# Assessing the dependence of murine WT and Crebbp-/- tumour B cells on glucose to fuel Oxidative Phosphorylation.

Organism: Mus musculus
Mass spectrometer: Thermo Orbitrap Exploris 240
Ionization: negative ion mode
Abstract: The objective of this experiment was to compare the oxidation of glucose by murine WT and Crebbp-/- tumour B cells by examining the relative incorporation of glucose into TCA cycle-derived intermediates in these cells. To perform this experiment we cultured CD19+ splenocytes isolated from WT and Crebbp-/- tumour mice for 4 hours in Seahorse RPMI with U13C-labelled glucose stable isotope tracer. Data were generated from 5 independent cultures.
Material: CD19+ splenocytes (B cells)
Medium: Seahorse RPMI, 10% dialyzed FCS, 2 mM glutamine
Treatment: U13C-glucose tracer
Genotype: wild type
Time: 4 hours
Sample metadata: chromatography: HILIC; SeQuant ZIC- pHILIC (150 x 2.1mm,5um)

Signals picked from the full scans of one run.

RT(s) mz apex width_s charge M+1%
632 358.869 4.2e4 106 - -
633 275.872 1.1e5 6 - -
633 166.058 3.7e4 11 - -
633 296.869 3.1e4 29 - -
634 117.929 3.5e5 4 - -
634 192.911 3.2e5 4 - -
634 273.883 2.7e5 4 - -
634 350.860 2.2e5 5 - -
634 114.934 1.6e5 5 - -
634 196.903 1.3e5 5 - -
634 165.058 8.7e4 30 - -
634 274.880 7.9e4 7 - -
634 196.904 7.8e4 4 - -
634 316.889 5.8e4 4 - -
636 254.875 8.3e4 101 - -
636 189.040 3.9e4 13 - -
637 442.017 7.0e4 25 - -
637 390.868 5.0e4 40 - -
637 487.977 4.6e4 26 - -
637 294.880 4.5e4 43 - -
638 154.966 1.1e5 18 - -
639 519.145 3.7e4 149 - -
640 331.901 4.8e4 43 - -
640 461.160 4.4e4 78 - -
641 175.025 5.5e4 9 - -
642 175.947 4.9e4 52 - -
643 313.004 9.3e4 76 - -
643 260.892 7.6e4 103 - -
643 426.889 4.7e4 42 - -
644 234.914 4.4e5 51 - -
644 482.961 1.0e5 33 - -
644 140.072 6.4e4 129 - -
644 408.879 5.1e4 36 - -
644 335.101 3.1e4 46 - -
645 252.924 5.8e5 51 - -
645 139.007 3.7e5 103 - -
645 312.891 2.8e5 42 - -
645 149.009 8.4e4 79 - -
645 313.891 4.6e4 40 - -
645 235.913 4.5e4 51 - -
645 195.992 3.6e4 25 - -
646 236.910 3.2e4 62 - -
647 339.200 4.1e4 74 - -
647 272.883 6.2e5 4 - -
647 273.883 1.4e5 4 - -
647 350.860 1.3e5 4 - -
647 326.916 7.1e4 9 - -
647 328.920 7.0e4 8 - -
647 248.939 5.5e4 8 - -
647 194.901 5.0e4 14 - -
647 250.942 4.8e4 8 - -
647 246.936 4.6e4 9 - -
647 325.916 4.0e4 9 - -
648 324.914 6.6e4 9 - -
648 116.983 4.6e4 35 - -
649 330.902 2.6e5 48 - -
649 348.912 1.2e5 43 - -
649 390.950 4.1e4 59 - -
649 205.035 3.7e4 35 - -
651 350.860 1.6e5 4 - -
651 273.883 1.6e5 4 - -
651 196.903 9.0e4 4 - -
651 114.934 9.0e4 4 - -
651 274.880 4.8e4 8 - -
651 230.904 3.1e4 136 - -
652 91.022 5.3e5 64 - -
652 198.954 5.4e4 246 - -
653 312.972 6.7e4 67 - -
653 253.924 6.5e4 42 - -
656 449.998 6.4e4 90 - -
656 193.026 3.6e4 31 - -
656 297.153 3.3e4 140 - -
657 294.868 4.2e4 107 - -
657 422.087 4.1e4 7 - -
658 196.929 8.0e4 168 - -
660 172.000 3.1e4 72 - -
661 192.023 1.2e5 40 - -
661 78.919 3.1e4 179 - -
662 386.035 4.1e4 104 - -
663 193.026 5.2e4 7 - -
663 270.935 3.6e4 57 - -
663 215.092 3.6e4 164 - -
664 294.993 5.1e4 15 - -
667 136.950 4.8e4 161 - -
667 80.917 3.4e4 94 - -
668 147.030 8.7e4 156 - -
668 238.870 3.4e4 14 - -
669 173.009 7.8e4 22 - -
670 165.058 8.3e4 48 - -
670 585.047 7.0e4 9 - -
671 350.860 1.2e5 5 - -
671 240.871 4.2e4 17 - -
671 174.918 3.1e4 74 - -
672 176.942 7.9e4 201 - -
674 185.046 3.9e4 326 - -
675 73.030 4.1e5 47 - -
675 195.033 5.2e4 71 - -
675 347.987 4.3e4 158 - -
676 286.013 2.0e5 183 - -
676 158.944 1.2e5 223 - -
676 243.087 3.6e4 121 - -
677 310.130 3.1e4 98 - -
680 117.929 4.6e5 4 - -
680 192.911 3.9e5 4 - -
680 273.883 2.6e5 4 - -
680 350.860 2.2e5 4 - -
680 114.934 2.1e5 4 - -
680 196.903 1.6e5 4 - -
680 274.880 8.4e4 9 - -
680 176.895 6.9e4 8 - -
680 270.889 6.2e4 10 - -
680 310.902 3.5e4 67 - -
681 192.920 1.5e5 241 - -
681 164.035 4.0e4 171 - -
683 411.090 5.9e4 73 - -
683 170.082 3.4e4 289 - -
685 117.929 2.3e5 4 - -
685 273.883 1.4e5 4 - -
685 350.860 1.1e5 4 - -
685 118.927 5.6e4 6 - -
685 236.921 4.6e4 126 - -
690 193.026 5.1e4 16 - -
691 78.959 3.3e5 10 - -
693 307.995 9.5e4 184 - -
696 272.883 5.9e5 6 - -
696 273.883 1.1e5 6 - -
696 350.860 8.6e4 6 - -
696 196.905 3.5e4 8 - -
698 114.934 8.5e4 7 - -
699 341.971 3.6e4 154 - -
704 258.891 6.7e4 257 - -
705 235.954 7.5e4 85 - -
705 193.026 4.4e4 34 - -
707 313.931 5.4e4 73 - -
708 209.009 3.1e4 11 - -
710 91.022 4.7e5 47 - -
712 165.058 8.5e4 13 - -
713 276.932 3.3e4 148 - -
715 162.960 6.6e4 66 - -
718 208.935 3.6e4 139 - -
720 81.046 5.9e5 20 - -
722 165.058 8.0e4 34 1 20
723 117.929 4.1e5 4 - -
723 192.911 3.1e5 4 - -
723 114.934 1.8e5 4 - -
723 273.883 1.7e5 4 - -
723 196.903 1.2e5 4 - -
723 350.860 1.1e5 4 - -
723 118.927 1.0e5 5 - -
723 196.904 9.2e4 4 - -
723 194.940 3.3e4 76 - -
728 227.092 4.1e4 236 - -
731 224.093 3.1e4 296 - -
733 145.098 4.4e4 10 - -
734 250.037 7.0e4 254 - -
736 170.997 4.8e5 5 - -
736 91.022 4.7e5 7 - -
737 377.142 6.2e4 226 - -
737 293.176 5.2e4 249 - -
739 117.929 3.1e5 4 - -
739 114.934 1.2e5 4 - -
739 118.918 9.6e4 4 - -
741 162.960 7.3e4 16 - -
741 196.976 3.3e4 13 - -
742 355.098 3.9e4 199 - -
747 216.934 3.4e4 155 - -
750 81.046 5.8e5 27 - -
750 386.182 3.6e4 237 - -
752 272.883 4.5e5 4 - -
752 117.929 3.9e5 4 - -
752 192.911 2.3e5 4 - -
752 114.934 1.8e5 4 - -
752 196.903 1.1e5 4 - -
752 118.927 1.0e5 5 - -
752 273.883 8.3e4 4 - -
752 118.918 7.5e4 5 - -
754 131.083 1.0e5 13 - -
754 271.081 5.3e4 12 - -
754 229.062 4.6e4 12 - -
754 170.102 3.4e4 237 - -
755 154.947 2.2e5 167 - -
755 195.086 1.6e5 13 - -
755 293.063 9.8e4 10 - -
755 235.079 7.9e4 10 - -
755 384.192 7.9e4 12 - -
755 174.108 6.7e4 13 - -
755 362.148 4.6e4 10 - -
755 444.199 3.5e4 33 - -
756 173.958 1.3e5 161 - -
756 343.063 6.3e4 106 - -
756 178.060 5.0e4 11 - -
756 315.045 4.6e4 13 - -
758 114.934 2.9e5 4 - -
758 118.927 1.4e5 4 - -
758 118.918 1.1e5 6 - -
758 143.916 4.9e4 13 - -
760 232.925 1.4e5 177 - -
763 272.883 5.6e5 4 - -
763 192.911 2.3e5 4 - -
763 196.903 1.0e5 4 - -
